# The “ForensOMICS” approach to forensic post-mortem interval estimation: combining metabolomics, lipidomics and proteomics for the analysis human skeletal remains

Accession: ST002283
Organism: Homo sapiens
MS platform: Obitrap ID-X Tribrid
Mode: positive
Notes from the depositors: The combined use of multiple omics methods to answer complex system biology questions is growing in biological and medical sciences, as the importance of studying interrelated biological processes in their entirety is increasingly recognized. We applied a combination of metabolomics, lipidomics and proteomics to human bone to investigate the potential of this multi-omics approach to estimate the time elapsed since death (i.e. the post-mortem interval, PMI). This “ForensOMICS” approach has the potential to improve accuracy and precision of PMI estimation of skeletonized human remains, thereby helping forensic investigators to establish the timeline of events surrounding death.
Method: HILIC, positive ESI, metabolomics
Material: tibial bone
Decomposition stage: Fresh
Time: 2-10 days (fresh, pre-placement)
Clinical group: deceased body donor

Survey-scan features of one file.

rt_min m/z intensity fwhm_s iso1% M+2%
2.77 257.1487 2.9e5 6 - -
2.77 255.1330 2.0e5 5 - -
2.77 227.1383 1.8e5 6 - -
2.77 388.2184 1.0e5 3 - -
2.77 266.1377 8.5e4 4 - -
2.77 901.6218 8.4e4 4 71 -
2.77 318.9494 7.7e4 2 - -
2.77 216.1951 7.4e4 3 - -
2.77 817.6415 7.4e4 9 - -
2.77 556.4401 7.1e4 12 - -
2.77 651.1193 6.0e4 9 - -
2.77 514.3891 6.0e4 7 - -
2.77 231.1331 5.6e4 5 - -
2.77 594.9447 5.5e4 6 - -
2.77 444.2793 5.3e4 5 - -
2.77 442.2285 5.0e4 3 - -
2.78 166.0857 2.3e5 6 - -
2.78 120.0803 1.6e5 4 - -
2.79 273.2528 5.7e4 4 - -
2.79 185.1278 2.2e5 4 - -
2.79 199.1070 2.1e5 6 - -
2.79 173.0915 1.1e5 4 - -
2.79 209.0914 1.0e5 6 - -
2.79 279.1307 1.0e5 9 - -
2.79 227.1494 7.3e4 3 - -
2.79 416.2131 7.2e4 5 - -
2.79 252.1586 6.7e4 3 - -
2.79 259.1068 5.7e4 4 - -
2.79 216.1335 5.6e4 7 - -
2.80 427.3885 2.3e5 4 25 -
2.80 167.1061 1.1e5 6 - -
2.80 309.1547 1.0e5 6 - -
2.80 303.2018 1.0e5 5 - -
2.80 413.2387 8.7e4 5 - -
2.80 539.0477 7.9e4 16 - -
2.80 290.2065 7.8e4 5 - -
2.80 379.1584 5.7e4 2 - -
2.80 166.1221 5.6e4 7 - -
2.80 302.1701 5.5e4 5 - -
2.80 520.2387 5.3e4 4 - -
2.80 209.1276 5.0e4 6 - -
2.81 278.1741 2.8e5 7 - -
2.81 357.1761 1.7e5 3 - -
2.81 197.0914 1.2e5 5 - -
2.81 116.0701 1.2e5 10 - -
2.81 458.6228 1.1e5 5 - -
2.81 185.0914 8.9e4 24 - -
2.81 194.1534 8.8e4 2 - -
2.81 174.1483 7.9e4 3 - -
2.81 169.0966 6.9e4 4 - -
2.81 923.6355 6.9e4 14 - -
2.81 449.6230 6.7e4 6 - -
2.81 427.2543 6.4e4 3 - -
2.81 509.2725 6.1e4 2 - -
2.81 665.7945 5.6e4 5 - -
2.81 229.1175 5.4e4 5 - -
2.81 435.2206 5.2e4 6 - -
2.81 149.0955 5.0e4 6 - -
2.82 226.0113 1.2e5 4 - -
2.83 583.0739 7.6e4 10 - -
2.83 164.0925 7.4e4 3 - -
2.84 410.1703 4.0e5 5 21 -
2.84 473.2981 1.0e5 5 52 -
2.84 298.1534 1.0e5 3 - -
2.84 242.1490 9.1e4 5 - -
2.84 122.0362 7.6e4 3 - -
2.84 486.2909 7.5e4 3 - -
2.84 401.2614 7.4e4 12 - -
2.84 298.1850 7.3e4 16 - -
2.84 211.1909 6.5e4 3 - -
2.84 341.2427 6.3e4 5 - -
2.84 277.1152 6.1e4 10 - -
2.84 822.5718 6.0e4 15 - -
2.84 159.1122 5.9e4 3 - -
2.85 228.1335 3.0e5 6 - -
2.85 210.1230 1.1e5 6 - -
2.85 734.5192 1.0e5 11 - -
2.85 441.2333 8.8e4 6 - -
2.85 368.3154 8.7e4 3 - -
2.85 800.5580 7.6e4 13 - -
2.85 636.4442 6.7e4 15 - -
2.85 463.2159 5.2e4 9 - -
2.85 372.2232 5.0e4 10 - -
2.86 507.2434 1.3e5 3 - -
2.86 488.3075 1.1e5 3 - -
2.86 502.6495 8.1e4 5 - -
2.86 487.9739 6.6e4 5 - -
2.86 301.1748 6.5e4 4 - -
2.86 138.0544 5.1e4 5 - -
2.87 204.1224 2.5e5 4 - -
2.87 284.1595 2.0e5 6 - -
2.87 250.1154 1.1e5 6 - -
2.87 596.5079 9.1e4 9 - -
2.87 301.1860 8.7e4 5 - -
2.87 280.1260 7.7e4 3 - -
2.87 282.1427 6.5e4 10 - -
2.87 793.0618 6.1e4 13 - -
2.87 258.1439 5.6e4 3 - -
2.87 305.1562 5.4e4 9 - -
2.88 219.1736 2.1e5 5 - -
2.88 323.1682 1.7e5 5 - -
2.88 466.2917 9.9e4 5 - -
2.88 749.0359 7.5e4 20 - -
2.89 238.1155 2.3e5 5 - -
2.89 286.2368 8.8e4 5 - -
2.89 217.1539 7.3e4 3 - -
2.89 539.0122 5.6e4 5 - -
2.90 776.9866 1.3e5 6 - -
2.90 268.1534 1.3e5 5 - -
2.90 199.0707 1.2e5 4 - -
2.90 225.1339 1.1e5 3 - -
2.90 239.0995 9.4e4 9 - -
2.90 536.4018 6.5e4 8 - -
2.90 183.1122 6.1e4 17 - -
2.90 224.1000 5.8e4 5 - -
2.90 391.1587 5.2e4 5 - -
2.91 538.6779 2.3e5 5 - -
2.91 174.1119 1.4e5 5 - -
2.91 326.2065 9.9e4 7 - -
2.91 524.3361 8.9e4 4 - -
2.91 248.1020 8.3e4 4 - -
2.91 114.0545 7.4e4 4 - -
2.91 142.0858 7.2e4 5 - -
2.91 338.1682 7.0e4 4 - -
2.91 142.0494 6.9e4 4 - -
2.91 532.0011 5.8e4 3 - -
2.91 276.1546 5.8e4 2 - -
2.91 269.0523 5.3e4 2 - -
2.92 399.3574 3.9e5 3 17 -
2.92 353.2063 3.5e5 5 20 -
2.92 327.2268 2.8e5 5 36 -
2.92 494.8106 2.6e5 16 - -
2.92 592.7519 2.2e5 2 - -
2.92 696.4356 1.7e5 10 - -
2.92 721.5047 1.6e5 7 40 -
2.92 814.5737 1.6e5 5 - -
2.92 393.2091 1.6e5 2 - -
2.92 832.6328 1.6e5 6 - -
2.92 130.0858 1.5e5 3 - -
2.92 349.1831 1.4e5 7 - -
2.92 226.1907 1.4e5 3 - -
2.92 467.2994 1.3e5 5 34 -
2.92 728.5859 1.3e5 10 - -
2.92 638.9710 1.2e5 5 - -
2.92 173.4625 1.1e5 4 - -
2.92 211.1070 1.1e5 7 - -
2.92 964.7107 1.1e5 9 - -
2.92 784.4872 1.1e5 4 - -
2.92 437.2350 1.0e5 9 - -
2.92 905.6931 1.0e5 16 - -
2.92 656.5290 9.9e4 9 - -
2.92 481.2603 9.8e4 2 - -
2.92 506.3914 9.8e4 8 - -
2.92 139.1225 9.4e4 9 - -
2.92 387.2235 9.3e4 3 - -
2.92 924.1372 9.3e4 14 - -
2.92 259.1644 8.9e4 4 - -
2.92 921.6894 8.7e4 2 - -
2.92 700.5548 8.4e4 7 - -
2.92 534.3861 8.3e4 16 - -
2.92 251.1129 8.2e4 6 - -
2.92 572.9312 8.1e4 6 - -
2.92 813.6806 7.2e4 3 - -
2.92 297.2415 7.0e4 2 - -
2.92 690.9959 7.0e4 4 - -
2.92 877.6618 6.9e4 18 - -
2.92 666.4654 6.8e4 7 - -
2.92 236.0635 6.5e4 2 - -
2.92 269.0735 6.5e4 3 - -
2.92 773.6153 6.4e4 16 - -
2.92 184.9849 6.2e4 25 - -
2.92 517.3245 5.9e4 6 - -
2.92 561.3504 5.9e4 4 - -
2.92 130.1618 5.8e4 6 - -
2.92 464.4298 5.4e4 21 - -
2.92 296.1219 5.3e4 8 - -
2.92 126.0909 5.0e4 4 - -
2.92 324.2160 5.0e4 3 - -
2.92 668.9812 4.9e4 10 - -
2.93 597.0451 3.5e5 6 - -
2.93 127.0497 1.1e5 3 - -
2.93 184.1074 1.1e5 10 - -
2.94 300.2887 2.9e5 3 - -
2.94 282.2783 1.7e5 3 - -
2.94 328.1857 1.4e5 6 - -
2.94 597.3793 1.3e5 6 - -
2.94 887.0519 6.8e4 5 - -
2.94 207.0870 5.5e4 3 - -
2.95 496.1568 1.2e5 3 - -
2.95 474.1748 7.7e4 3 - -
2.95 481.1717 5.5e4 5 - -
2.96 173.4591 1.9e5 6 - -
2.96 350.1680 1.6e5 4 - -
2.96 242.0992 9.2e4 3 - -
2.96 491.2016 7.6e4 3 - -
2.97 886.0492 3.4e5 6 - -
2.97 160.0963 2.7e5 4 - -
2.97 384.2354 2.4e5 3 - -
2.97 143.1174 2.2e5 3 - -
2.97 155.0810 2.2e5 4 - -
2.97 365.1428 2.0e5 3 - -
2.97 343.1606 1.9e5 3 - -
2.97 313.2477 1.7e5 4 - -
2.97 308.1573 1.7e5 5 - -
2.97 286.1752 1.4e5 7 - -
2.97 324.1522 1.4e5 4 - -
2.97 183.0758 1.4e5 4 - -
2.97 286.1389 1.3e5 3 - -
2.97 471.7945 1.3e5 14 - -
2.97 308.1209 9.9e4 2 - -
2.97 958.6435 9.1e4 5 - -
2.97 302.1702 8.6e4 5 - -
2.97 254.1127 8.2e4 5 - -
2.97 401.2142 8.2e4 2 - -
2.97 960.6585 8.0e4 3 - -
2.97 344.2424 7.7e4 3 - -
2.97 459.1902 6.7e4 5 - -
2.97 328.2471 6.5e4 11 - -
2.97 293.1577 6.3e4 5 - -
2.97 453.7843 5.9e4 23 - -
2.97 348.1526 5.8e4 5 - -
2.97 272.1596 5.2e4 14 - -
2.98 362.2531 2.6e5 4 19 -
2.98 242.1743 1.6e5 5 - -
2.98 118.0858 1.5e5 6 - -
2.98 300.1546 1.1e5 4 - -
2.98 267.1696 1.1e5 3 - -
2.98 326.2317 8.7e4 5 - -
2.98 467.2850 6.9e4 6 - -
2.99 267.1308 4.1e5 5 - -
2.99 907.5605 3.4e5 6 79 -
2.99 929.5737 2.3e5 5 94 -
2.99 655.0781 2.0e5 8 87 -
2.99 951.5868 1.4e5 3 160 -
2.99 973.6002 1.2e5 2 111 -
2.99 670.0880 1.2e5 9 - -
2.99 836.5864 1.0e5 14 - -
2.99 663.4523 7.8e4 12 - -
2.99 510.3177 7.6e4 4 - -
2.99 902.1241 7.4e4 9 - -
2.99 209.1277 6.4e4 3 - -
2.99 322.1366 6.1e4 5 - -
2.99 149.0956 5.5e4 3 - -
2.99 731.6040 5.4e4 3 - -
2.99 399.1868 5.0e4 3 - -
3.00 103.0860 2.4e5 2 - -
3.00 214.1180 1.8e5 4 - -
3.01 225.1227 2.3e5 5 - -
3.01 242.1491 2.2e5 5 - -
3.01 669.7535 1.4e5 7 - -
3.01 483.2915 1.3e5 2 - -
3.01 264.1311 1.2e5 3 - -
3.01 462.2903 9.4e4 5 - -
3.01 245.2215 6.6e4 3 - -
3.01 367.2688 6.5e4 36 - -
3.01 505.2737 5.9e4 2 - -
3.01 134.0708 5.6e4 3 - -
3.01 166.0969 5.4e4 5 - -
3.02 343.1369 6.4e4 5 - -
3.04 666.4305 1.3e5 5 24 -
3.04 406.2054 7.7e4 7 - -
3.04 684.4283 6.9e4 8 120 -
3.04 304.1281 6.2e4 4 - -
3.04 143.0810 5.8e4 5 - -
3.04 321.1533 5.1e4 8 - -
3.05 167.0785 3.1e5 3 - -
3.05 156.1126 2.8e5 3 - -
3.05 131.1174 2.6e5 3 - -
3.05 753.4690 1.6e5 5 - -
3.05 243.1694 1.3e5 4 - -
3.05 533.7164 1.1e5 4 - -
3.05 357.2114 1.0e5 6 - -
3.05 418.2641 9.9e4 6 - -
3.05 301.1496 9.5e4 5 - -
3.05 379.1946 8.3e4 5 - -
3.05 670.4215 7.6e4 11 - -
3.05 714.1137 6.4e4 4 - -
3.05 227.1019 5.8e4 10 - -
3.06 116.0701 2.4e5 4 - -
3.06 335.1678 1.6e5 13 - -
3.06 323.1315 1.4e5 4 - -
3.06 170.0918 1.3e5 5 - -
3.06 449.1996 1.0e5 4 - -
3.06 374.2381 9.2e4 5 - -
3.06 291.1405 8.1e4 3 - -
3.06 359.2030 7.3e4 3 - -
3.06 656.0806 6.1e4 2 - -
3.07 217.1539 3.8e5 3 - -
3.07 313.1852 2.4e5 6 - -
3.07 420.2210 2.1e5 4 29 -
3.07 340.2587 1.2e5 4 - -
3.07 398.2392 1.2e5 4 - -
3.07 384.2237 7.7e4 9 - -
3.07 381.2128 6.8e4 12 - -
3.07 417.1738 6.7e4 3 - -
3.07 258.1439 6.5e4 7 - -
3.07 255.1695 6.4e4 3 - -
3.07 637.1128 5.9e4 6 - -
3.07 398.3259 5.4e4 3 - -
3.08 367.1971 1.4e5 10 - -
3.08 394.2055 1.4e5 4 - -
3.08 449.2385 1.3e5 3 - -
3.08 372.2236 1.2e5 3 - -
3.08 472.2755 1.1e5 11 - -
3.08 170.1282 1.0e5 4 - -
3.08 821.5675 1.0e5 7 - -
3.08 749.0362 8.4e4 6 - -
3.08 701.5574 8.2e4 5 - -
3.08 395.1912 8.1e4 7 - -
3.08 136.1116 7.9e4 6 - -
3.08 423.1844 7.5e4 8 - -
3.08 296.1229 7.0e4 5 - -
3.08 397.2438 6.5e4 8 - -
3.08 789.6113 6.1e4 4 - -
3.08 347.1684 6.0e4 3 - -
3.08 155.0810 5.9e4 3 - -
3.10 229.1903 4.0e5 4 14 -
3.10 154.0970 3.8e5 4 - -
3.10 427.2177 3.2e5 4 21 -
3.10 325.1860 3.0e5 4 14 -
3.10 355.1969 1.4e5 5 - -
3.10 256.1648 7.7e4 3 - -
3.10 383.2398 7.3e4 3 - -
3.10 180.1013 5.8e4 5 - -
3.10 245.1488 5.2e4 7 - -
3.11 265.1152 3.7e5 5 11 -
3.11 300.1545 3.1e5 4 - -
3.11 578.3366 2.4e5 5 24 -
3.11 421.2052 1.6e5 4 - -
3.11 622.3623 1.6e5 6 31 -
3.11 266.1379 1.4e5 4 - -
3.11 771.3486 1.3e5 4 39 -
3.11 328.1856 1.1e5 6 - -
3.11 710.4146 1.0e5 4 - -
3.11 140.0701 1.0e5 7 - -
3.11 313.1497 9.9e4 3 - -
3.11 127.1226 9.8e4 6 - -
3.11 844.0822 9.4e4 6 - -
3.11 157.0967 9.1e4 7 - -
3.11 112.0753 7.6e4 5 - -
3.11 269.1123 7.0e4 3 - -
3.11 727.3850 6.8e4 2 - -
3.11 322.1374 6.4e4 7 - -
3.11 173.0915 6.1e4 6 - -
3.11 833.6361 5.9e4 8 - -
3.11 326.1701 5.9e4 8 - -
3.11 458.2604 5.8e4 4 - -
3.11 387.2235 5.7e4 7 - -
3.11 330.2627 5.4e4 9 - -
3.11 184.1690 5.3e4 6 - -
3.11 409.2059 5.1e4 5 - -
3.11 371.2401 5.1e4 6 - -
3.11 244.1292 4.9e4 5 - -
3.12 399.2232 3.2e5 3 15 -
3.12 749.3667 2.3e5 3 42 -
3.12 523.2151 1.1e5 3 - -
3.12 991.4928 1.1e5 3 - -
3.12 192.1377 9.7e4 11 - -
3.12 199.1071 7.9e4 8 - -
3.12 268.1648 6.7e4 5 - -
3.12 132.1015 6.6e4 6 - -
3.12 530.3169 6.2e4 3 - -
3.12 367.1602 5.5e4 6 - -
3.13 270.1440 2.5e5 6 - -
3.13 288.1909 2.3e5 4 - -
3.13 197.1279 2.1e5 5 - -
3.13 296.1596 2.1e5 5 - -
3.13 171.0759 2.0e5 4 - -
3.13 309.1528 1.5e5 6 - -
3.13 484.2755 1.0e5 4 - -
3.13 281.0890 8.5e4 3 - -
3.13 273.0838 7.3e4 4 - -
3.13 354.2997 7.1e4 4 - -
3.13 408.2511 6.1e4 6 - -
3.13 444.2807 5.6e4 6 - -
3.14 224.1000 3.2e5 5 - -
3.14 534.3105 3.2e5 6 23 -
3.14 173.4588 3.0e5 4 - -
3.14 401.2024 2.7e5 4 16 -
3.14 529.2231 1.5e5 6 - -
3.14 185.0915 1.4e5 5 - -
3.14 284.1232 1.4e5 10 - -
3.14 355.2584 1.3e5 4 - -
3.14 666.3887 1.1e5 5 - -
3.14 110.0597 1.1e5 4 - -
3.14 554.0574 9.5e4 22 - -
3.14 754.4402 9.5e4 4 - -
3.14 312.1908 9.3e4 6 - -
3.14 651.4541 8.7e4 11 - -
3.14 666.1294 7.9e4 4 - -
3.14 594.9445 6.7e4 6 - -
3.14 297.2415 6.3e4 7 - -
3.14 537.5334 6.2e4 11 - -
3.14 111.0549 6.2e4 3 - -
3.14 675.5414 6.0e4 5 - -
3.14 306.1053 5.2e4 3 - -
3.14 438.2337 5.2e4 13 - -
3.14 250.9993 4.9e4 12 - -
3.15 490.2847 3.7e5 6 24 -
3.15 184.1075 1.4e5 4 - -
